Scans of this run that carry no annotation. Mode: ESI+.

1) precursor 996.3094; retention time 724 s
149.0441 25
285.0099 58
286.0103 29
299.0620 47
300.0628 29
355.0699 100
356.0706 86
357.0681 73
358.0685 35
359.0286 48
360.0287 37
361.0264 34
371.1019 27
430.0907 26

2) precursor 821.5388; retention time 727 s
89.0597 5
111.0417 4
133.0860 5
165.0888 14
177.1125 1
253.1414 40
395.2410 100
537.3392 75
636.3868 1
679.4373 48
821.5469 11

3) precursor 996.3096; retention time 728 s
149.0448 16
281.0516 20
285.0099 43
299.0620 40
300.0628 16
341.0181 18
355.0696 100
356.0704 57
359.0282 50
360.0283 23
371.1012 28
372.1020 16
429.0888 25
430.0896 20

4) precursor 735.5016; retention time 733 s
89.0609 3
133.0879 2
165.0913 16
167.1070 29
307.1941 1
309.1476 2
309.1661 3
309.2095 56
451.2013 3
451.2358 4
451.3119 100
593.2496 2
593.2996 2
593.4141 63

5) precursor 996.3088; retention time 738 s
149.0447 12
167.0553 5
223.0636 10
225.0429 10
268.9784 13
281.0513 18
285.0097 40
299.0618 37
341.0176 17
355.0692 100
359.0278 47
371.1009 28
429.0882 28
445.1195 9

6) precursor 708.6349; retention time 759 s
85.1024 7
87.0454 15
89.0611 100
117.0929 21
133.0882 64
177.1155 18
221.1424 5
327.2074 16
383.1483 7
439.2130 28
495.2762 79
551.3401 47
607.4040 38
663.4682 28

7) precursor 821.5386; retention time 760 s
89.0594 69
115.0753 31
117.0912 35
133.0859 74
263.1982 69
264.2025 59
307.1883 58
308.1918 62
396.2414 32
397.2434 29
538.3442 37
539.3439 50
681.4477 100
787.5332 39

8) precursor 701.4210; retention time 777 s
89.0598 5
97.1013 3
105.0005 9
106.9963 4
115.1120 3
125.0961 5
131.1181 2
133.0237 59
133.0861 3
143.1066 3
187.0708 46
275.1237 100
417.2231 57
559.3223 3

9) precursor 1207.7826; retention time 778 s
187.0705 74
189.0861 46
331.1856 19
351.1520 16
353.1676 78
355.1831 32
473.2832 3
495.2672 27
497.2827 54
637.3647 4
639.3815 81
781.4802 82
923.5787 100
1065.6763 19

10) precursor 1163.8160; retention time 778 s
165.0889 13
167.1043 26
309.2044 49
317.1208 5
451.3050 100
593.4046 78
593.5063 6
637.1724 5

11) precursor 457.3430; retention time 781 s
89.0594 7
109.8812 4
120.9658 91
133.0855 5
233.0916 100
261.1307 6
275.1106 17
345.2174 72
359.7767 3

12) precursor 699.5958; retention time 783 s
83.0867 7
85.1023 10
87.0452 3
89.0067 5
89.0609 2
97.1025 10
105.0020 100
111.1184 5
117.0924 2
125.1340 2
133.0880 2
357.2890 3
429.3120 14
699.6050 4

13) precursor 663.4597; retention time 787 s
327.0781 5
383.1410 21
439.2033 49
495.2654 100
551.3279 46
607.3908 27
663.4630 54

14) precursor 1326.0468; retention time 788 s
120.9660 7
233.0915 19
345.2162 26
457.3412 100
498.3674 1

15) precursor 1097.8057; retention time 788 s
113.1316 5
116.9942 2
121.9710 3
121.9823 3
211.1087 6
323.2339 6
327.0758 3
383.1403 11
435.3590 9
439.2027 40
495.2648 100
551.3275 58
607.3903 55
663.4523 42

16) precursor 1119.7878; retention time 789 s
120.9658 2
233.0912 4
345.2160 5
346.2190 1
457.3411 13
458.3444 7
685.4329 56
686.4361 100

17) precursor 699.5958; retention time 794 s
83.0867 8
85.1023 11
89.0068 6
89.0609 2
97.1026 9
105.0020 100
111.1184 5
123.0129 2
125.1342 1
177.0243 1
357.2885 4
375.3002 2
429.3123 14
699.6009 5

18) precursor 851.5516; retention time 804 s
141.0518 15
165.0885 1
283.1515 100
425.2510 94
564.5073 1
567.3499 63
578.5232 1
709.4473 43
851.5488 9

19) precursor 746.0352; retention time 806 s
87.0453 16
89.0609 100
97.0662 6
99.0819 17
115.0771 19
117.0928 6
133.0880 66
157.1248 32
177.1153 15
195.0061 8
215.1682 5
371.2471 9
429.2916 10
547.3436 23

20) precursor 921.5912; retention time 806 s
133.0858 15
211.0943 100
212.0977 24
285.0107 8
299.0625 8
353.1940 86
354.1973 49
355.0710 17
495.2949 51
496.2974 55
637.3936 31
638.3970 60
779.4824 7
780.4955 67

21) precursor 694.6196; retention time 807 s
87.0438 5
89.0593 100
117.0905 3
133.0856 71
151.0965 2
177.1119 13
195.1215 2
221.1375 3
239.1482 4
283.1752 8
327.1560 2
327.2014 78
327.2468 2
694.6190 11

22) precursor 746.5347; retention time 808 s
87.0453 14
89.0609 100
99.0819 8
115.0771 10
117.0928 4
131.0724 4
133.0880 63
157.1249 14
175.0991 3
177.1153 14
221.1424 4
371.2458 4
429.2914 5
547.3428 22

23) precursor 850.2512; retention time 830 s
91.0572 8
149.0448 11
223.0638 18
225.0431 11
268.9788 12
281.0519 18
285.0102 35
299.0622 35
341.0181 14
355.0700 100
359.0287 37
371.1016 25
429.0894 24
445.1196 8

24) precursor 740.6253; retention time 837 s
87.0453 16
89.0609 100
90.0643 12
95.0869 14
101.0611 13
117.0927 9
133.0879 71
134.0914 12
151.1504 11
177.1151 10
221.1422 9
239.1532 20
612.4884 12
724.6160 8

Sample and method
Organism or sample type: Burkholderia
Mass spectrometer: Orbitrap ID-X
Extract: XAD resin
Medium: 2S4G
Method: Orbitrap ID-X LC-MS/MS
Title: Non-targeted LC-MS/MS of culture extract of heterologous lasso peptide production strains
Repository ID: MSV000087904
